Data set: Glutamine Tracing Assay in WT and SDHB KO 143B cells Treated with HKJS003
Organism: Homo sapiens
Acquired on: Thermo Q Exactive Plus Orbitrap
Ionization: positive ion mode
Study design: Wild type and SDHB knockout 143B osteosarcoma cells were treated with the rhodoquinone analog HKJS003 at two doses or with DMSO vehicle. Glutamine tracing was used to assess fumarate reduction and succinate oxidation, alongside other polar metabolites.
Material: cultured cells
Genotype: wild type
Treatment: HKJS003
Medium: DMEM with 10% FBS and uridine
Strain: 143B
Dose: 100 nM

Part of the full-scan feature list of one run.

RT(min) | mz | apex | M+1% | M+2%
13.89 | 108.057 | 3.6e4 | - | -
13.89 | 173.137 | 2.5e4 | - | -
13.92 | 163.123 | 4.1e4 | - | -
13.92 | 198.149 | 3.8e4 | - | -
13.92 | 227.128 | 3.2e4 | - | -
13.92 | 222.149 | 3.2e4 | - | -
13.92 | 212.165 | 2.9e4 | - | -
13.92 | 116.962 | 2.7e4 | - | -
13.94 | 88.079 | 4.0e4 | - | -
13.94 | 226.937 | 3.1e4 | - | -
13.94 | 151.112 | 2.8e4 | - | -
13.94 | 244.033 | 2.3e4 | - | -
13.97 | 127.123 | 3.0e4 | - | -
14.02 | 166.117 | 3.0e4 | - | -
14.02 | 95.050 | 2.7e4 | - | -
14.02 | 267.232 | 2.6e4 | - | -
14.06 | 74.095 | 1.3e5 | - | -
14.06 | 130.154 | 5.7e4 | - | -
14.06 | 283.227 | 3.2e4 | - | -
14.06 | 197.117 | 3.1e4 | - | -
14.06 | 171.142 | 3.0e4 | - | -
14.06 | 159.100 | 2.8e4 | - | -
14.06 | 313.176 | 2.8e4 | - | -
14.06 | 83.050 | 2.2e4 | - | -
14.09 | 242.907 | 4.7e4 | - | -
14.09 | 108.058 | 3.4e4 | - | -
14.09 | 144.066 | 3.3e4 | - | -
14.09 | 145.142 | 2.4e4 | - | -
14.09 | 420.332 | 2.3e4 | - | -
14.11 | 130.164 | 6.0e4 | - | -
14.11 | 118.091 | 4.9e4 | - | -
14.11 | 171.157 | 3.8e4 | - | -
14.11 | 186.185 | 2.7e4 | - | -
14.11 | 126.055 | 2.7e4 | - | -
14.11 | 186.124 | 2.6e4 | - | -
14.14 | 150.027 | 3.5e4 | - | -
14.14 | 289.274 | 3.1e4 | - | -
14.14 | 454.870 | 2.5e4 | - | -
14.16 | 199.170 | 3.1e4 | - | -
14.16 | 204.008 | 2.7e4 | - | -
14.16 | 761.220 | 2.5e4 | - | -
14.16 | 191.129 | 2.1e4 | - | -
14.18 | 122.060 | 3.7e4 | - | -
14.18 | 169.122 | 3.2e4 | - | -
14.18 | 358.234 | 3.2e4 | - | -
14.18 | 137.065 | 3.0e4 | - | -
14.18 | 373.322 | 2.9e4 | - | -
14.18 | 170.093 | 2.6e4 | - | -
14.18 | 161.096 | 2.6e4 | - | -
14.18 | 234.222 | 2.4e4 | - | -
14.21 | 103.006 | 3.7e4 | - | -
14.21 | 182.154 | 2.9e4 | - | -
14.21 | 103.051 | 2.9e4 | - | -
14.21 | 213.185 | 2.8e4 | - | -
14.21 | 135.117 | 2.6e4 | - | -
14.23 | 78.956 | 2.9e4 | - | -
14.23 | 213.112 | 2.7e4 | - | -
14.23 | 102.067 | 2.3e4 | - | -
14.26 | 150.078 | 2.8e4 | - | -
14.26 | 74.118 | 2.3e4 | - | -
14.28 | 210.113 | 3.1e4 | - | -
14.28 | 145.142 | 2.9e4 | - | -
14.31 | 128.954 | 5.0e5 | - | -
14.31 | 171.157 | 3.1e4 | - | -
14.31 | 238.952 | 2.3e4 | - | -
14.31 | 611.185 | 2.1e4 | - | -
14.33 | 133.099 | 4.8e4 | - | -
14.33 | 178.086 | 2.9e4 | - | -
14.33 | 216.123 | 2.8e4 | - | -
14.33 | 229.236 | 2.7e4 | - | -
14.33 | 163.098 | 2.2e4 | - | -
14.35 | 175.090 | 2.9e4 | - | -
14.38 | 240.143 | 3.3e4 | - | -
14.38 | 198.113 | 3.2e4 | - | -
14.38 | 158.922 | 3.0e4 | - | -
14.38 | 172.112 | 2.8e4 | - | -
14.40 | 74.103 | 4.6e4 | - | -
14.40 | 242.999 | 4.6e4 | - | -
14.40 | 96.056 | 3.2e4 | - | -
14.40 | 253.216 | 2.6e4 | - | -
14.43 | 239.164 | 3.3e4 | - | -
14.43 | 168.946 | 3.3e4 | - | -
14.43 | 244.033 | 2.7e4 | - | -
14.45 | 127.123 | 3.3e4 | - | -
14.45 | 687.201 | 3.2e4 | - | -
14.45 | 170.154 | 3.1e4 | - | -
14.45 | 123.092 | 3.0e4 | - | -
14.45 | 108.057 | 3.0e4 | - | -
14.45 | 234.222 | 2.8e4 | - | -
14.45 | 394.353 | 2.6e4 | - | -
14.45 | 265.216 | 2.4e4 | - | -
14.47 | 104.107 | 1.9e5 | - | -
14.47 | 200.201 | 3.2e4 | - | -
14.47 | 206.118 | 3.0e4 | - | -
14.47 | 127.112 | 3.0e4 | - | -
14.47 | 225.149 | 2.9e4 | - | -
14.47 | 148.076 | 2.8e4 | - | -
14.47 | 526.432 | 2.5e4 | - | -
14.50 | 436.342 | 3.3e4 | - | -
14.50 | 429.279 | 2.9e4 | - | -
14.52 | 143.049 | 3.1e4 | - | -
14.52 | 93.070 | 2.3e4 | - | -
14.55 | 154.098 | 3.9e4 | - | -
14.55 | 180.067 | 3.1e4 | - | -
14.55 | 313.176 | 2.9e4 | - | -
14.57 | 106.087 | 3.1e4 | - | -
14.57 | 214.099 | 2.9e4 | - | -
14.57 | 165.128 | 2.6e4 | - | -
14.57 | 212.165 | 2.3e4 | - | -
14.60 | 111.081 | 3.4e4 | - | -
14.62 | 154.990 | 2.7e4 | - | -
14.64 | 300.254 | 2.9e4 | - | -
14.64 | 78.956 | 2.9e4 | - | -
14.64 | 229.236 | 2.8e4 | - | -
14.64 | 246.170 | 2.7e4 | - | -
14.64 | 135.117 | 2.4e4 | - | -
14.67 | 124.004 | 3.2e4 | - | -
14.67 | 177.128 | 3.1e4 | - | -
14.67 | 169.086 | 2.2e4 | - | -
14.69 | 142.098 | 3.9e4 | - | -
14.69 | 123.092 | 3.5e4 | - | -
14.69 | 222.149 | 3.5e4 | - | -
14.69 | 137.082 | 3.0e4 | - | -
14.69 | 145.109 | 2.5e4 | - | -
14.72 | 389.346 | 3.1e4 | - | -
14.72 | 400.244 | 2.8e4 | - | -
14.74 | 88.079 | 3.7e4 | - | -
14.74 | 155.921 | 3.1e4 | - | -
14.77 | 108.058 | 3.6e4 | - | -
14.77 | 171.157 | 3.3e4 | - | -
14.77 | 244.033 | 2.6e4 | - | -
14.79 | 186.124 | 2.9e4 | - | -
14.79 | 438.379 | 2.8e4 | - | -
14.81 | 118.091 | 4.1e4 | - | -
14.81 | 198.113 | 3.5e4 | - | -
14.81 | 160.133 | 3.3e4 | - | -
14.81 | 169.097 | 3.0e4 | - | -
14.81 | 170.154 | 2.6e4 | - | -
14.81 | 116.962 | 2.5e4 | - | -
14.81 | 115.076 | 2.2e4 | - | -
14.84 | 150.128 | 3.4e4 | - | -
14.84 | 172.112 | 2.7e4 | - | -
14.89 | 120.091 | 2.9e4 | - | -
14.89 | 120.056 | 2.8e4 | - | -
14.91 | 158.081 | 3.8e4 | - | -
14.91 | 165.091 | 3.0e4 | - | -
14.91 | 212.212 | 2.8e4 | - | -
14.91 | 294.228 | 2.5e4 | - | -
14.93 | 151.112 | 3.0e4 | - | -
14.93 | 482.405 | 2.8e4 | - | -
14.96 | 130.154 | 5.7e4 | - | -
14.96 | 253.180 | 3.5e4 | - | -
14.96 | 179.107 | 2.6e4 | - | -
14.98 | 127.123 | 3.9e4 | - | -
14.98 | 132.166 | 3.8e4 | - | -
14.98 | 216.123 | 3.3e4 | - | -
14.98 | 687.202 | 3.1e4 | - | -
14.98 | 74.118 | 2.8e4 | - | -
14.98 | 137.059 | 2.6e4 | - | -
15.01 | 84.064 | 3.0e4 | - | -
15.01 | 148.087 | 2.7e4 | - | -
15.01 | 182.154 | 2.6e4 | - | -
15.01 | 144.077 | 2.5e4 | - | -
15.03 | 119.086 | 7.1e4 | - | -
15.03 | 118.091 | 4.3e4 | - | -
15.03 | 161.096 | 3.6e4 | - | -
15.03 | 229.236 | 3.5e4 | - | -
15.03 | 129.055 | 3.4e4 | - | -
15.03 | 102.067 | 3.1e4 | - | -
15.06 | 178.159 | 4.1e4 | - | -
15.06 | 105.070 | 4.0e4 | - | -
15.06 | 116.053 | 3.2e4 | - | -
15.06 | 210.113 | 3.1e4 | - | -
15.06 | 98.080 | 2.2e4 | - | -
15.08 | 74.095 | 1.2e5 | - | -
15.08 | 175.090 | 3.4e4 | - | -
15.08 | 169.123 | 3.4e4 | - | -
15.10 | 304.176 | 3.8e4 | - | -
15.10 | 186.185 | 3.1e4 | - | -
15.10 | 230.139 | 3.0e4 | - | -
15.15 | 166.098 | 3.8e4 | - | -
15.15 | 143.049 | 3.1e4 | - | -
15.15 | 238.952 | 2.3e4 | - | -
15.18 | 130.155 | 6.2e4 | - | -
15.20 | 78.956 | 3.5e4 | - | -
15.20 | 351.938 | 2.9e4 | - | -
15.20 | 253.216 | 2.9e4 | - | -
15.20 | 200.201 | 2.9e4 | - | -
15.20 | 436.342 | 2.7e4 | - | -
15.20 | 265.216 | 2.5e4 | - | -
15.20 | 267.196 | 2.5e4 | - | -
15.23 | 141.066 | 2.9e4 | - | -
15.23 | 400.245 | 2.9e4 | - | -
15.23 | 267.232 | 2.6e4 | - | -
15.23 | 210.149 | 2.2e4 | - | -
15.25 | 108.058 | 4.3e4 | - | -
15.25 | 100.040 | 3.7e4 | - | -
15.25 | 131.071 | 2.9e4 | - | -
15.25 | 149.082 | 2.8e4 | - | -
15.25 | 97.085 | 2.7e4 | - | -
15.27 | 150.078 | 3.2e4 | - | -
15.27 | 379.969 | 2.8e4 | - | -
15.30 | 228.196 | 3.6e4 | - | -
15.30 | 142.098 | 3.6e4 | - | -
15.32 | 761.221 | 3.3e4 | - | -
15.32 | 111.021 | 3.2e4 | - | -
15.32 | 123.092 | 3.1e4 | - | -
15.35 | 180.067 | 2.4e4 | - | -
15.37 | 169.086 | 3.2e4 | - | -
15.37 | 144.066 | 3.1e4 | - | -
15.37 | 116.962 | 2.5e4 | - | -
15.39 | 108.058 | 3.7e4 | - | -
15.39 | 151.076 | 3.1e4 | - | -
15.39 | 102.055 | 3.0e4 | - | -
15.39 | 199.097 | 3.0e4 | - | -
15.39 | 214.144 | 2.7e4 | - | -
15.39 | 134.072 | 2.3e4 | - | -
15.42 | 182.154 | 2.6e4 | - | -
15.44 | 389.346 | 3.2e4 | - | -
15.44 | 75.103 | 3.1e4 | - | -
15.44 | 294.228 | 2.5e4 | - | -
15.47 | 119.086 | 7.3e4 | - | -
15.47 | 106.087 | 3.7e4 | - | -
15.47 | 85.065 | 3.4e4 | - | -
15.47 | 225.149 | 3.3e4 | - | -
15.47 | 256.984 | 3.1e4 | - | -
15.47 | 151.112 | 2.7e4 | - | -
15.49 | 150.128 | 3.5e4 | - | -
15.49 | 170.154 | 3.4e4 | - | -
15.49 | 611.185 | 3.1e4 | - | -
15.49 | 141.066 | 3.0e4 | - | -
15.52 | 213.112 | 3.2e4 | - | -
15.52 | 262.907 | 3.1e4 | - | -
15.52 | 78.956 | 3.1e4 | - | -
15.52 | 145.142 | 2.9e4 | - | -
15.52 | 131.082 | 2.8e4 | - | -
15.52 | 165.091 | 2.8e4 | - | -
15.54 | 283.227 | 2.7e4 | - | -
15.54 | 93.070 | 2.6e4 | - | -
15.54 | 172.112 | 2.5e4 | - | -
15.56 | 274.201 | 3.1e4 | - | -
15.59 | 173.137 | 3.6e4 | - | -
15.59 | 106.053 | 3.2e4 | - | -
15.59 | 159.100 | 2.8e4 | - | -
15.64 | 129.055 | 3.8e4 | - | -
15.66 | 350.327 | 3.8e4 | - | -
15.66 | 111.021 | 3.5e4 | - | -
15.66 | 137.082 | 3.3e4 | - | -
15.66 | 84.064 | 2.8e4 | - | -
15.66 | 164.144 | 2.7e4 | - | -
15.66 | 200.201 | 2.7e4 | - | -
15.66 | 166.098 | 2.5e4 | - | -
15.68 | 119.086 | 8.1e4 | - | -
15.68 | 171.157 | 3.4e4 | - | -
15.68 | 198.185 | 3.3e4 | - | -
15.68 | 274.994 | 3.2e4 | - | -
15.68 | 377.229 | 3.1e4 | - | -
15.68 | 234.918 | 3.0e4 | - | -
15.68 | 165.128 | 2.9e4 | - | -
15.68 | 143.049 | 2.5e4 | - | -
15.71 | 89.073 | 4.4e4 | - | -
15.71 | 253.180 | 3.7e4 | - | -
15.71 | 687.201 | 2.8e4 | - | -
15.71 | 429.279 | 2.6e4 | - | -
15.73 | 283.227 | 4.0e4 | - | -
15.73 | 212.212 | 3.1e4 | - | -
15.73 | 222.149 | 3.0e4 | - | -
15.73 | 163.098 | 2.9e4 | - | -
15.73 | 120.056 | 2.7e4 | - | -
15.73 | 167.093 | 2.5e4 | - | -
15.76 | 130.154 | 6.3e4 | - | -
15.76 | 108.058 | 3.9e4 | - | -
15.76 | 154.990 | 3.2e4 | - | -
15.78 | 116.962 | 3.5e4 | - | -
15.78 | 311.295 | 3.5e4 | - | -
15.78 | 304.176 | 3.4e4 | - | -
15.78 | 212.165 | 2.8e4 | - | -
15.78 | 150.103 | 2.6e4 | - | -
15.78 | 244.155 | 2.6e4 | - | -
15.81 | 74.095 | 9.9e4 | - | -
15.81 | 96.056 | 3.2e4 | - | -
15.81 | 250.051 | 3.1e4 | - | -
15.81 | 267.196 | 3.0e4 | - | -
15.81 | 454.870 | 2.9e4 | - | -
15.83 | 242.999 | 3.2e4 | - | -
15.83 | 289.274 | 2.5e4 | - | -
15.85 | 187.097 | 3.1e4 | - | -
15.85 | 178.159 | 3.1e4 | - | -
15.88 | 389.346 | 3.5e4 | - | -
15.88 | 436.343 | 3.1e4 | - | -
15.88 | 102.055 | 2.8e4 | - | -
15.88 | 167.082 | 2.6e4 | - | -
15.90 | 179.107 | 3.8e4 | - | -
15.90 | 161.096 | 2.7e4 | - | -
15.93 | 199.097 | 3.0e4 | - | -
15.93 | 137.065 | 2.4e4 | - | -
15.93 | 196.170 | 2.3e4 | - | -
15.95 | 199.170 | 3.3e4 | - | -
15.97 | 119.086 | 7.3e4 | - | -
15.97 | 99.045 | 2.8e4 | - | -
15.97 | 267.196 | 2.6e4 | - | -
15.97 | 74.077 | 2.4e4 | - | -
16.00 | 166.098 | 3.3e4 | - | -
16.00 | 126.055 | 3.2e4 | - | -
16.00 | 169.086 | 3.1e4 | - | -
16.00 | 267.232 | 3.1e4 | - | -
16.00 | 135.117 | 3.0e4 | - | -
16.00 | 203.223 | 2.8e4 | - | -
16.02 | 108.058 | 3.9e4 | - | -
16.02 | 184.986 | 3.5e4 | - | -
16.02 | 234.222 | 3.3e4 | - | -
16.02 | 198.149 | 3.2e4 | - | -
16.05 | 74.095 | 1.2e5 | - | -
16.05 | 136.064 | 4.3e4 | - | -
16.05 | 88.079 | 3.3e4 | - | -
16.05 | 141.066 | 2.6e4 | - | -
16.05 | 182.154 | 2.4e4 | - | -
16.07 | 201.112 | 2.7e4 | - | -
16.10 | 375.013 | 3.0e4 | - | -
16.12 | 178.159 | 2.8e4 | - | -
16.12 | 102.067 | 2.7e4 | - | -
16.14 | 138.055 | 3.3e4 | - | -
16.14 | 761.221 | 3.0e4 | - | -
16.14 | 242.175 | 3.0e4 | - | -
16.17 | 399.014 | 3.0e4 | - | -
16.17 | 294.228 | 2.8e4 | - | -
16.19 | 133.105 | 3.7e4 | - | -
16.19 | 143.049 | 2.5e4 | - | -
16.22 | 108.057 | 3.4e4 | - | -
16.22 | 142.052 | 2.7e4 | - | -
16.24 | 242.999 | 2.9e4 | - | -
16.24 | 98.985 | 2.9e4 | - | -
16.27 | 130.154 | 6.6e4 | - | -
16.27 | 230.139 | 3.2e4 | - | -
16.27 | 134.072 | 3.0e4 | - | -
16.29 | 161.096 | 3.5e4 | - | -
16.31 | 304.176 | 3.2e4 | - | -
16.31 | 171.142 | 2.6e4 | - | -
16.34 | 400.245 | 2.9e4 | - | -
16.36 | 378.901 | 2.7e4 | - | -
